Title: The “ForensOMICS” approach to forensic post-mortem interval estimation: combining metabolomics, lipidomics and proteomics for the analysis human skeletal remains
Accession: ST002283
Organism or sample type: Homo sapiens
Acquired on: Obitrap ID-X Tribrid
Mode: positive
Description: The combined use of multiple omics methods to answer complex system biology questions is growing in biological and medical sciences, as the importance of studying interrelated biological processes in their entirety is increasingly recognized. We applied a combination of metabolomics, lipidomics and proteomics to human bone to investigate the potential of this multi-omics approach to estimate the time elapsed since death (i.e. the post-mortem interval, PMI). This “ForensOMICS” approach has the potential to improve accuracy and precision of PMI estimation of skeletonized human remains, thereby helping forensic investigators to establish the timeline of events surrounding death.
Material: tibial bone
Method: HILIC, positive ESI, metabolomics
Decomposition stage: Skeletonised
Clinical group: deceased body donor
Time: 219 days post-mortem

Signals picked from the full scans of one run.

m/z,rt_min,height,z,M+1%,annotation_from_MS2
614.482,1.84,2.5e6,-,-,
658.508,1.84,2.0e6,1,34,
702.534,1.84,1.6e6,1,40,
556.440,1.84,1.5e6,-,-,
600.467,1.84,1.4e6,1,28,
506.893,1.84,1.3e6,-,-,
644.493,1.84,1.1e6,1,34,
804.487,1.84,9.1e5,1,42,
173.462,1.84,8.2e5,-,-,
688.519,1.84,7.5e5,1,30,
716.435,1.84,6.9e5,-,-,
848.513,1.84,6.5e5,1,45,
688.482,1.84,4.2e5,-,-,
761.465,1.84,4.0e5,-,-,
716.550,1.84,3.8e5,1,42,
629.468,1.84,3.7e5,-,-,
747.026,1.84,3.6e5,-,-,
590.425,1.84,3.3e5,-,-,
293.195,1.84,3.3e5,-,-,
733.012,1.84,3.1e5,-,-,
790.549,1.84,3.0e5,-,-,
483.376,1.85,9.1e6,2,58,
453.416,1.85,9.6e5,1,29,
492.878,1.85,5.4e5,-,-,
892.539,1.85,4.6e5,1,71,
760.576,1.85,3.4e5,-,-,
477.357,1.85,3.0e5,-,-,
568.346,1.85,3.0e5,-,-,
659.981,1.86,1.4e7,1,13,
660.483,1.86,5.3e6,-,-,
228.195,1.86,5.7e5,-,-,
474.862,1.87,7.2e5,2,48,
612.373,1.87,3.9e5,-,-,
527.401,1.88,3.2e7,2,61,
505.389,1.88,2.5e7,2,59,
681.493,1.88,1.6e7,2,79,
703.506,1.88,1.3e7,2,84,
725.519,1.88,1.1e7,2,76,
623.451,1.88,1.1e7,2,65,
645.464,1.88,9.3e6,2,70,
992.743,1.88,8.6e6,1,57,
920.685,1.88,7.2e6,-,-,
667.477,1.88,6.3e6,2,74,
469.360,1.88,6.0e6,2,48,
496.876,1.88,9.6e5,2,58,
518.888,1.88,9.0e5,2,48,
746.560,1.88,8.7e5,1,29,
460.847,1.88,5.0e5,2,47,
732.545,1.88,4.2e5,1,42,
749.538,1.88,3.8e5,-,-,
923.695,1.88,3.0e5,-,-,
482.860,1.89,5.7e5,-,-,
540.901,1.90,5.8e5,-,-,
173.460,1.91,1.7e6,-,-,
504.873,1.91,6.5e5,-,-,
126.054,1.91,6.1e5,-,-,C6H8NO2+
936.565,1.91,3.9e5,-,-,
144.982,1.91,3.8e5,-,-,
549.414,1.92,4.4e7,2,57,
513.386,1.92,2.2e7,2,62,
491.373,1.92,1.4e7,2,42,
769.544,1.92,6.4e6,2,71,
747.532,1.92,6.2e6,2,87,
964.711,1.92,5.4e6,1,49,
711.503,1.92,4.9e6,2,79,
533.716,1.92,2.2e6,3,99,
562.914,1.92,8.7e5,-,-,
656.399,1.92,5.2e5,-,-,
700.425,1.92,3.8e5,1,45,
541.903,1.92,3.5e5,-,-,
595.371,1.92,3.3e5,-,-,
593.440,1.93,6.2e7,2,64,
571.427,1.93,5.6e7,2,65,
535.398,1.93,2.8e7,2,59,
689.490,1.93,5.2e6,2,66,
791.557,1.93,4.3e6,2,76,
733.516,1.93,3.9e6,2,76,
755.529,1.93,3.1e6,2,84,
548.392,1.93,2.5e6,3,93,
813.570,1.93,2.4e6,2,102,
563.067,1.93,2.2e6,3,79,
777.542,1.93,1.9e6,2,74,
835.583,1.93,1.7e6,2,104,
519.041,1.93,5.4e5,3,72,
526.885,1.93,5.4e5,-,-,
790.586,1.93,5.2e5,-,-,
499.370,1.93,4.9e5,-,-,
607.455,1.93,4.8e5,-,-,
834.612,1.93,3.5e5,-,-,
524.373,1.94,7.9e5,3,70,
548.898,1.94,4.6e5,-,-,
629.469,1.94,3.5e5,2,123,
557.411,1.95,2.6e7,2,64,
799.555,1.95,1.2e6,2,73,
857.596,1.95,1.1e6,2,102,
584.928,1.95,6.8e5,2,85,
207.158,1.95,3.5e5,-,-,C10H23O4+
615.453,1.95,7.0e7,2,68,
577.742,1.95,1.3e6,3,82,
606.940,1.95,9.4e5,-,-,
592.418,1.95,8.1e5,3,142,
521.383,1.95,6.5e5,2,53,
554.057,1.95,6.1e5,3,87,
822.070,1.95,6.0e5,-,-,
879.609,1.95,5.5e5,2,101,
901.623,1.95,5.3e5,2,77,
628.953,1.95,5.0e5,2,97,
570.911,1.95,3.8e5,-,-,
744.451,1.95,3.7e5,-,-,
788.477,1.95,3.3e5,-,-,
637.466,1.96,8.4e7,2,69,
579.425,1.96,4.2e7,2,61,
173.460,1.96,3.2e6,-,-,
539.048,1.96,1.4e6,3,60,
553.723,1.96,1.3e6,1,29,
130.159,1.96,7.5e5,-,-,
651.983,1.96,7.4e5,-,-,
621.768,1.96,6.5e5,3,104,
262.062,1.96,6.3e5,-,-,
673.997,1.96,6.3e5,-,-,
525.040,1.96,5.3e5,-,-,
651.482,1.96,4.6e5,-,-,
592.926,1.96,4.6e5,-,-,
636.445,1.96,4.5e5,-,-,
843.581,1.96,4.1e5,2,109,
499.873,1.96,3.8e5,-,-,
650.966,1.97,5.0e5,-,-,
673.494,1.97,4.2e5,-,-,
543.396,1.98,5.3e5,2,101,
568.399,1.98,5.0e5,3,81,
583.074,1.98,4.6e5,3,143,
597.750,1.98,4.0e5,3,82,
659.480,1.99,9.9e7,2,72,
681.492,1.99,9.6e7,2,73,
623.451,1.99,5.7e7,2,67,
601.438,1.99,4.6e7,2,63,
565.409,1.99,1.1e6,2,37,
695.505,1.99,9.6e5,2,79,
251.184,1.99,9.0e5,-,-,
607.093,1.99,7.6e5,3,80,
821.568,1.99,5.3e5,-,-,
866.096,1.99,4.6e5,-,-,
622.439,1.99,3.7e5,-,-,
614.939,1.99,3.4e5,-,-,
326.377,2.00,5.8e5,-,-,
717.521,2.00,5.3e5,2,111,
672.980,2.01,6.9e5,-,-,
694.992,2.01,6.6e5,-,-,
703.505,2.02,8.6e7,2,79,
645.464,2.02,5.0e7,2,68,
587.422,2.02,1.2e6,2,51,
469.294,2.02,4.0e5,-,-,
490.196,2.02,3.2e5,-,-,
609.435,2.04,9.2e5,2,57,
739.530,2.04,5.9e5,2,72,
717.006,2.04,5.0e5,2,87,
491.308,2.04,3.0e5,-,-,
725.518,2.05,7.4e7,2,80,
747.531,2.05,7.4e7,2,84,
689.490,2.05,5.0e7,2,79,
667.477,2.05,4.4e7,2,76,
631.448,2.05,1.0e6,2,79,
761.546,2.05,6.7e5,2,56,
768.044,2.05,4.0e5,-,-,
491.809,2.05,3.2e5,-,-,
711.503,2.06,3.8e7,2,76,
784.059,2.06,3.9e5,-,-,
739.018,2.06,3.7e5,-,-,
769.544,2.07,4.5e7,2,87,
519.041,2.07,6.2e6,3,69,
653.461,2.07,8.0e5,2,84,
513.320,2.07,4.1e5,2,40,
513.700,2.07,3.0e5,-,-,
702.996,2.08,3.2e5,-,-,
173.459,2.09,1.8e6,-,-,
126.054,2.09,5.8e5,-,-,C6H8NO2+
725.008,2.09,3.3e5,-,-,
733.516,2.10,2.9e7,2,80,
533.716,2.10,1.9e7,3,100,
509.697,2.10,4.3e6,-,-,
173.463,2.10,2.2e6,-,-,
510.031,2.10,1.8e6,3,83,
226.179,2.10,1.4e6,-,-,
528.040,2.10,1.2e6,3,69,
542.715,2.10,7.6e5,3,108,
520.044,2.10,7.4e5,3,63,
675.474,2.10,7.4e5,2,86,
513.365,2.10,5.3e5,-,-,
244.190,2.10,4.7e5,-,-,
761.031,2.10,4.1e5,-,-,
904.689,2.10,3.7e5,-,-,
791.557,2.10,3.9e7,2,87,
813.570,2.10,3.7e7,2,86,
755.528,2.10,3.7e7,2,81,
777.542,2.10,2.7e7,2,88,
548.391,2.10,2.7e7,3,86,
697.487,2.10,1.3e6,2,60,
719.500,2.10,8.7e5,2,105,
245.128,2.10,6.3e5,-,-,C14H17N2O2+
130.158,2.10,4.9e5,-,-,
